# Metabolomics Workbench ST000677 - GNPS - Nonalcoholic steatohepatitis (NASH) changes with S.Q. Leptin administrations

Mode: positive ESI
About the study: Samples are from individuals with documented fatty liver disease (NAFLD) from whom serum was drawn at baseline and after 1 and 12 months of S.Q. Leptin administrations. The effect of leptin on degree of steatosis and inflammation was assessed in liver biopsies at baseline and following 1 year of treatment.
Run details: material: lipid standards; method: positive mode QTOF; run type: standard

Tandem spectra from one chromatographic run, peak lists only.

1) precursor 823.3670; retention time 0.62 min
409.161; I=29 | 437.193; I=100 | 823.365; I=39

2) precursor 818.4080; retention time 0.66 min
119.085; I=8 | 281.136; I=4 | 387.179; I=26 | 404.207; I=16 | 415.211; I=100 | 432.239; I=53 | 818.410; I=38

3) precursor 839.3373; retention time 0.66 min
425.139; I=24 | 453.165; I=100 | 839.348; I=25

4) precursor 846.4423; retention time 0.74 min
119.087; I=11 | 281.134; I=5 | 415.211; I=100 | 432.237; I=40 | 846.440; I=38

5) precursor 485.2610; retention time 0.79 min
71.061; I=25 | 207.076; I=6 | 298.995; I=5 | 360.959; I=5 | 362.927; I=8 | 362.962; I=5 | 364.922; I=8 | 380.851; I=5 | 380.927; I=4 | 380.996; I=10 | 422.899; I=7 | 422.958; I=5 | 424.856; I=10 | 425.034; I=5 | 425.125; I=9 | 450.318; I=5 | 467.224; I=4 | 485.267; I=100

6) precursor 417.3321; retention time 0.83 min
59.063; I=30 | 119.085; I=15 | 120.090; I=10 | 121.093; I=3 | 135.081; I=3 | 139.122; I=3 | 298.959; I=2 | 301.132; I=2 | 312.974; I=1 | 335.126; I=8 | 356.897; I=3 | 356.938; I=2 | 357.081; I=1 | 357.150; I=1 | 398.932; I=2 | 400.280; I=2 | 400.331; I=2 | 417.334; I=100

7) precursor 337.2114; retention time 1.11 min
59.063; I=100 | 216.948; I=10 | 256.961; I=3 | 277.010; I=4 | 279.093; I=13 | 337.213; I=61

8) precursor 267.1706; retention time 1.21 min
80.974; I=5 | 98.985; I=100 | 155.046; I=30 | 164.954; I=93 | 182.964; I=4 | 192.960; I=9 | 204.946; I=4 | 211.109; I=33 | 249.192; I=3 | 267.173; I=80

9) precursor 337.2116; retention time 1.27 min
59.063; I=100 | 201.045; I=3 | 216.950; I=9 | 279.095; I=6 | 337.211; I=59

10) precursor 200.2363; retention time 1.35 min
54.987; I=7 | 98.975; I=100 | 140.001; I=22 | 158.993; I=4 | 159.031; I=11 | 200.237; I=72

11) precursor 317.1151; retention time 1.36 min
59.064; I=2 | 98.975; I=5 | 102.126; I=3 | 196.950; I=2 | 214.986; I=3 | 256.270; I=7 | 256.964; I=64 | 258.242; I=3 | 274.963; I=3 | 274.983; I=3 | 298.950; I=3 | 300.256; I=4 | 317.114; I=100

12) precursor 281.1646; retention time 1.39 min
121.028; I=3 | 123.033; I=3 | 149.024; I=53 | 150.026; I=69 | 151.027; I=100 | 205.088; I=5 | 206.088; I=7 | 207.091; I=18 | 281.165; I=24

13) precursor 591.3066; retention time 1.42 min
59.062; I=4 | 89.061; I=2 | 102.130; I=2 | 133.084; I=2 | 166.104; I=3 | 177.111; I=2 | 247.205; I=3 | 248.211; I=4 | 291.219; I=3 | 292.237; I=3 | 428.308; I=3 | 447.251; I=2 | 448.247; I=4 | 471.205; I=4 | 574.402; I=35 | 574.439; I=5 | 589.537; I=2 | 591.310; I=100

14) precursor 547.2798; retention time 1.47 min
59.062; I=12 | 119.087; I=1 | 165.097; I=1 | 247.210; I=1 | 269.217; I=1 | 292.235; I=1 | 403.235; I=1 | 404.230; I=1 | 404.249; I=1 | 426.819; I=1 | 484.913; I=1 | 486.939; I=1 | 530.277; I=1 | 530.374; I=8 | 530.406; I=2 | 545.533; I=1 | 547.280; I=100

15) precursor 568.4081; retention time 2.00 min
184.073; I=11 | 492.344; I=7 | 510.355; I=100 | 568.408; I=14

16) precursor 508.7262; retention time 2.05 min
124.999; I=5 | 184.076; I=100 | 230.242; I=19 | 491.295; I=19 | 492.349; I=72

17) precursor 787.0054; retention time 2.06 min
473.262; I=21 | 532.337; I=100 | 533.341; I=5 | 787.011; I=25

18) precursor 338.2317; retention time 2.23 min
59.062; I=100 | 60.064; I=16 | 60.083; I=13 | 149.019; I=13 | 216.948; I=6 | 279.099; I=8 | 280.100; I=7

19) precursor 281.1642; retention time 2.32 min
121.029; I=4 | 149.024; I=48 | 150.026; I=62 | 151.028; I=100 | 205.082; I=3 | 206.091; I=8 | 207.092; I=20 | 281.164; I=29

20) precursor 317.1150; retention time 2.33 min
59.065; I=5 | 89.112; I=6 | 98.972; I=3 | 102.092; I=2 | 128.957; I=2 | 168.942; I=3 | 210.996; I=2 | 214.950; I=2 | 256.966; I=45 | 274.967; I=4 | 282.253; I=3 | 300.187; I=12 | 317.116; I=100

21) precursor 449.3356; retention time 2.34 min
59.063; I=73 | 301.129; I=11 | 367.243; I=5 | 404.936; I=7 | 449.335; I=100

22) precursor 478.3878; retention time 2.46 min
88.112; I=100 | 167.998; I=7 | 183.067; I=3 | 266.990; I=4 | 355.061; I=4 | 371.105; I=5 | 460.243; I=4 | 461.282; I=8 | 478.387; I=92

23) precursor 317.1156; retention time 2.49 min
59.064; I=2 | 88.114; I=2 | 98.976; I=4 | 128.952; I=3 | 196.920; I=2 | 196.974; I=3 | 214.954; I=2 | 238.917; I=1 | 256.964; I=36 | 257.974; I=2 | 258.245; I=1 | 258.262; I=1 | 274.974; I=2 | 282.246; I=2 | 298.948; I=1 | 300.189; I=2 | 300.257; I=2 | 317.116; I=100

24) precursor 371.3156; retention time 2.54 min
59.064; I=62 | 59.085; I=5 | 88.109; I=8 | 101.055; I=4 | 128.955; I=7 | 129.054; I=37 | 164.953; I=6 | 166.953; I=56 | 194.954; I=7 | 241.171; I=22 | 259.186; I=13 | 266.974; I=11 | 268.254; I=11 | 268.268; I=5 | 268.977; I=100 | 308.963; I=7 | 310.888; I=4 | 371.314; I=65

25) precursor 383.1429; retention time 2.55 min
301.140; I=100 | 383.141; I=14

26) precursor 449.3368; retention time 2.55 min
59.062; I=100 | 305.012; I=7

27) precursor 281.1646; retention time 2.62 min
121.028; I=4 | 122.033; I=4 | 123.035; I=3 | 149.023; I=51 | 150.026; I=82 | 151.027; I=100 | 205.083; I=3 | 206.091; I=8 | 207.092; I=18 | 281.163; I=31

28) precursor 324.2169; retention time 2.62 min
115.080; I=3 | 149.021; I=59 | 205.084; I=30 | 279.090; I=6 | 279.156; I=53 | 324.217; I=100

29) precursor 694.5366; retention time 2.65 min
579.536; I=100 | 677.389; I=9 | 694.535; I=26

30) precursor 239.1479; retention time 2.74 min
59.051; I=10 | 59.061; I=4 | 77.040; I=10 | 98.974; I=4 | 105.034; I=44 | 123.085; I=4 | 163.075; I=100 | 165.088; I=5 | 169.102; I=3 | 180.975; I=7 | 197.094; I=6 | 197.107; I=5 | 221.122; I=4 | 221.166; I=4 | 222.155; I=9

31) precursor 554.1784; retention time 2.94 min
207.032; I=7 | 223.063; I=22 | 266.998; I=14 | 281.051; I=18 | 297.082; I=5 | 355.070; I=58 | 371.099; I=100 | 519.141; I=5 | 537.149; I=9 | 554.176; I=29

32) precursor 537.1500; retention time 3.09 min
281.052; I=70 | 282.070; I=77 | 355.074; I=45 | 370.853; I=19 | 371.097; I=100 | 371.116; I=46 | 415.044; I=33 | 416.034; I=37 | 416.867; I=24 | 416.949; I=20 | 474.832; I=44 | 474.873; I=35 | 474.914; I=57 | 477.132; I=17 | 500.886; I=18 | 504.087; I=18 | 504.117; I=40 | 520.135; I=87

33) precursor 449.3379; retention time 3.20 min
59.062; I=13 | 104.992; I=8 | 315.225; I=6 | 367.280; I=100 | 389.267; I=23 | 449.337; I=28

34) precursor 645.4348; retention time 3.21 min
301.141; I=100 | 367.281; I=13 | 645.435; I=23

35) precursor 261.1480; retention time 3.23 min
57.079; I=4 | 98.975; I=100 | 99.975; I=5 | 140.004; I=39 | 158.995; I=6 | 159.034; I=24 | 159.996; I=54 | 160.016; I=12 | 160.034; I=12 | 184.088; I=6

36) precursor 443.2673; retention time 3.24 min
309.210; I=100 | 383.249; I=12 | 443.267; I=97

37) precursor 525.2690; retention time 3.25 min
213.004; I=4 | 367.290; I=3 | 391.216; I=19 | 465.251; I=100 | 525.272; I=39

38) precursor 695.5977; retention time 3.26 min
351.307; I=100 | 580.537; I=33 | 695.601; I=37

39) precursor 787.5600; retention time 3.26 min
309.210; I=14 | 383.246; I=6 | 401.258; I=4 | 443.269; I=71 | 635.495; I=7 | 653.505; I=7 | 727.536; I=37 | 787.563; I=100

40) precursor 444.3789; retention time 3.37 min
59.063; I=34 | 102.128; I=2 | 185.116; I=5 | 217.958; I=2 | 301.157; I=1 | 302.136; I=2 | 309.207; I=1 | 310.216; I=13 | 311.296; I=2 | 324.221; I=1 | 324.239; I=2 | 339.997; I=2 | 384.258; I=3 | 409.281; I=2 | 426.333; I=4 | 427.236; I=4 | 427.374; I=13 | 444.379; I=100

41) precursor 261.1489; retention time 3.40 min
98.975; I=100 | 99.977; I=23 | 99.987; I=10 | 140.003; I=27 | 140.020; I=8 | 141.003; I=20 | 141.039; I=12 | 158.013; I=8 | 159.028; I=17 | 160.037; I=35 | 200.052; I=9 | 201.056; I=25 | 226.105; I=5

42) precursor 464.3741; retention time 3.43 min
74.098; I=68 | 88.115; I=3 | 149.026; I=5 | 207.032; I=8 | 223.065; I=17 | 341.017; I=8 | 343.021; I=9 | 391.293; I=4 | 406.302; I=2 | 411.361; I=3 | 429.099; I=19 | 431.090; I=5 | 447.091; I=12 | 447.123; I=5 | 447.150; I=3 | 464.371; I=100

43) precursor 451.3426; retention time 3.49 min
59.063; I=32 | 60.066; I=7 | 60.082; I=2 | 149.021; I=2 | 173.079; I=5 | 285.005; I=1 | 286.870; I=1 | 301.140; I=3 | 330.890; I=1 | 346.947; I=3 | 388.939; I=2 | 389.257; I=2 | 391.023; I=2 | 391.106; I=2 | 391.233; I=2 | 392.284; I=3 | 433.221; I=3 | 451.346; I=100

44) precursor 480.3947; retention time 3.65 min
88.113; I=74 | 89.116; I=33 | 90.091; I=2 | 90.119; I=4 | 167.993; I=23 | 223.069; I=3 | 281.047; I=3 | 371.103; I=3 | 392.286; I=3 | 414.264; I=3 | 462.247; I=15 | 463.136; I=3 | 463.399; I=17 | 480.394; I=100

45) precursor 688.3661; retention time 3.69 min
105.068; I=5 | 149.021; I=4 | 150.027; I=4 | 245.101; I=4 | 280.158; I=5 | 285.169; I=10 | 391.276; I=4 | 392.285; I=10 | 393.294; I=9 | 395.201; I=3 | 413.213; I=4 | 431.228; I=28 | 511.245; I=5 | 549.268; I=12 | 551.289; I=52 | 671.347; I=70 | 671.407; I=5 | 688.370; I=100

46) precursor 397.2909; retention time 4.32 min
59.064; I=4 | 88.114; I=3 | 119.029; I=5 | 155.029; I=9 | 173.043; I=13 | 216.951; I=2 | 256.962; I=3 | 276.936; I=2 | 285.170; I=13 | 292.961; I=2 | 324.316; I=2 | 337.003; I=3 | 337.126; I=2 | 338.345; I=2 | 352.341; I=3 | 355.172; I=4 | 379.302; I=3 | 397.293; I=100

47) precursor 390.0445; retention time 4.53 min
111.091; I=36 | 149.022; I=69 | 167.033; I=47 | 267.005; I=21 | 279.169; I=35 | 313.270; I=55 | 331.960; I=24 | 346.009; I=27 | 347.993; I=19 | 349.057; I=100 | 355.070; I=69 | 355.192; I=44 | 355.218; I=20 | 355.269; I=34 | 372.305; I=20 | 373.168; I=28 | 373.227; I=30 | 373.302; I=45

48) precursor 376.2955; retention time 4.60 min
88.113; I=6 | 95.095; I=4 | 157.087; I=7 | 256.961; I=7 | 267.264; I=21 | 285.284; I=11 | 291.205; I=3 | 313.960; I=3 | 316.011; I=3 | 341.193; I=9 | 341.292; I=5 | 341.309; I=26 | 341.320; I=3 | 359.219; I=19 | 359.307; I=5 | 359.325; I=18 | 359.346; I=12 | 376.297; I=100

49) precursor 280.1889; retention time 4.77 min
121.029; I=5 | 122.032; I=4 | 149.023; I=98 | 150.027; I=100 | 205.086; I=7 | 206.089; I=19

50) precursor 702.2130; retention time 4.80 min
207.032; I=3 | 223.064; I=12 | 266.998; I=8 | 281.051; I=13 | 297.083; I=8 | 315.093; I=3 | 341.018; I=22 | 355.070; I=50 | 371.101; I=53 | 429.088; I=41 | 445.119; I=41 | 463.133; I=2 | 519.142; I=4 | 651.141; I=2 | 667.174; I=12 | 685.188; I=2 | 702.214; I=100

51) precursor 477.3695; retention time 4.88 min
59.062; I=34 | 86.073; I=1 | 88.112; I=1 | 133.083; I=2 | 294.210; I=1 | 301.134; I=1 | 356.975; I=2 | 398.995; I=2 | 415.036; I=1 | 416.969; I=1 | 417.161; I=1 | 460.292; I=5 | 477.369; I=100

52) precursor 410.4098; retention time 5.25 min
59.063; I=43 | 71.087; I=3 | 132.138; I=17 | 149.024; I=42 | 150.026; I=37 | 151.029; I=20 | 167.033; I=4 | 168.036; I=5 | 169.040; I=4 | 280.161; I=4 | 281.168; I=4 | 352.354; I=6 | 393.291; I=73 | 410.411; I=100

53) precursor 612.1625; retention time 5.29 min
207.032; I=12 | 223.063; I=25 | 266.998; I=5 | 281.052; I=100 | 297.081; I=67 | 299.065; I=13 | 355.070; I=79 | 371.100; I=6 | 373.083; I=9 | 595.132; I=22 | 612.164; I=98

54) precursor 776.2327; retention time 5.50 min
223.063; I=5 | 266.999; I=4 | 281.051; I=13 | 297.082; I=5 | 341.016; I=12 | 355.070; I=32 | 371.101; I=38 | 389.112; I=2 | 415.036; I=2 | 429.088; I=18 | 445.120; I=20 | 503.105; I=15 | 519.139; I=5 | 741.190; I=17 | 776.232; I=100

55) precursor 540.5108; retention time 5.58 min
59.063; I=21 | 88.113; I=1 | 133.083; I=1 | 253.105; I=2 | 261.114; I=2 | 262.116; I=1 | 281.051; I=1 | 283.054; I=2 | 480.127; I=2 | 482.251; I=3 | 487.319; I=2 | 491.450; I=2 | 505.359; I=1 | 522.474; I=3 | 523.413; I=4 | 523.460; I=3 | 523.534; I=2 | 540.513; I=100

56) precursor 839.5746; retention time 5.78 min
449.359; I=5 | 579.534; I=100 | 822.549; I=13 | 839.578; I=23

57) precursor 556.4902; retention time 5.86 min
88.112; I=33 | 257.251; I=3 | 269.107; I=1 | 278.276; I=1 | 302.150; I=3 | 357.075; I=3 | 371.214; I=4 | 373.096; I=3 | 413.260; I=3 | 488.392; I=2 | 496.176; I=1 | 496.268; I=2 | 521.280; I=2 | 521.338; I=2 | 521.461; I=2 | 539.411; I=12 | 539.485; I=2 | 556.492; I=100

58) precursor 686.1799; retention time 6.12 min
149.023; I=4 | 207.032; I=3 | 223.064; I=10 | 267.000; I=6 | 279.159; I=5 | 281.051; I=18 | 297.081; I=8 | 341.018; I=4 | 355.069; I=59 | 371.102; I=43 | 373.082; I=4 | 391.285; I=16 | 429.089; I=11 | 447.103; I=2 | 669.150; I=3 | 686.183; I=100

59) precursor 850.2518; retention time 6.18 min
221.084; I=1 | 223.063; I=3 | 267.000; I=3 | 281.051; I=8 | 297.083; I=3 | 341.018; I=9 | 355.070; I=35 | 371.101; I=28 | 389.113; I=1 | 415.037; I=1 | 429.087; I=15 | 445.120; I=18 | 503.108; I=5 | 519.139; I=4 | 577.126; I=3 | 799.185; I=1 | 815.212; I=18 | 850.251; I=100

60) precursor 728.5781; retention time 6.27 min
184.073; I=26 | 556.506; I=17 | 680.501; I=27 | 717.592; I=100 | 718.600; I=7 | 728.574; I=22

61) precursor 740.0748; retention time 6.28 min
556.505; I=67 | 557.508; I=33 | 680.498; I=100 | 681.502; I=69 | 740.073; I=12

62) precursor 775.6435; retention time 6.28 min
184.073; I=20 | 717.590; I=100 | 775.644; I=18

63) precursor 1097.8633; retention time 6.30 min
680.505; I=18 | 739.571; I=100 | 740.574; I=6 | 1097.858; I=76

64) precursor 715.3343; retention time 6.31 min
184.066; I=50 | 184.075; I=99 | 389.233; I=72 | 419.311; I=100 | 437.204; I=77

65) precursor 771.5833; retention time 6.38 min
579.536; I=5 | 580.535; I=45 | 581.541; I=28 | 582.543; I=100 | 754.559; I=16 | 771.583; I=30

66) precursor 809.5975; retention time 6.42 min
59.062; I=3 | 451.219; I=5 | 579.537; I=8 | 721.475; I=9 | 722.479; I=100 | 764.534; I=5 | 809.597; I=94

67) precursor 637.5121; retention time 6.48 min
59.064; I=7 | 637.511; I=100

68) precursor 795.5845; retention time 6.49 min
579.534; I=100 | 778.558; I=19 | 795.584; I=18

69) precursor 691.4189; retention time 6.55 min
301.141; I=30 | 413.267; I=100 | 691.417; I=33

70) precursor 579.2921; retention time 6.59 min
301.141; I=100 | 579.293; I=22

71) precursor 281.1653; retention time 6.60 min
121.028; I=3 | 123.035; I=3 | 149.023; I=50 | 150.026; I=79 | 151.028; I=100 | 205.086; I=4 | 206.089; I=6 | 207.091; I=14 | 281.166; I=23

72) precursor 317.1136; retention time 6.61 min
59.061; I=1 | 81.072; I=1 | 128.948; I=2 | 246.222; I=3 | 256.965; I=10 | 300.305; I=3 | 317.115; I=100

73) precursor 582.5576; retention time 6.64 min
193.182; I=3 | 211.095; I=3 | 253.119; I=4 | 301.143; I=7 | 302.140; I=11 | 302.160; I=3 | 303.147; I=25 | 303.174; I=3 | 304.135; I=2 | 304.148; I=7 | 304.163; I=2 | 491.363; I=1 | 491.384; I=16 | 547.444; I=11 | 582.550; I=100

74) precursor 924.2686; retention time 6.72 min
221.084; I=1 | 223.063; I=2 | 266.998; I=2 | 281.050; I=6 | 297.082; I=2 | 341.018; I=8 | 355.070; I=25 | 371.101; I=28 | 415.037; I=1 | 429.089; I=23 | 445.120; I=19 | 503.105; I=5 | 519.139; I=4 | 577.124; I=1 | 651.146; I=2 | 889.231; I=19 | 921.325; I=1 | 924.270; I=100
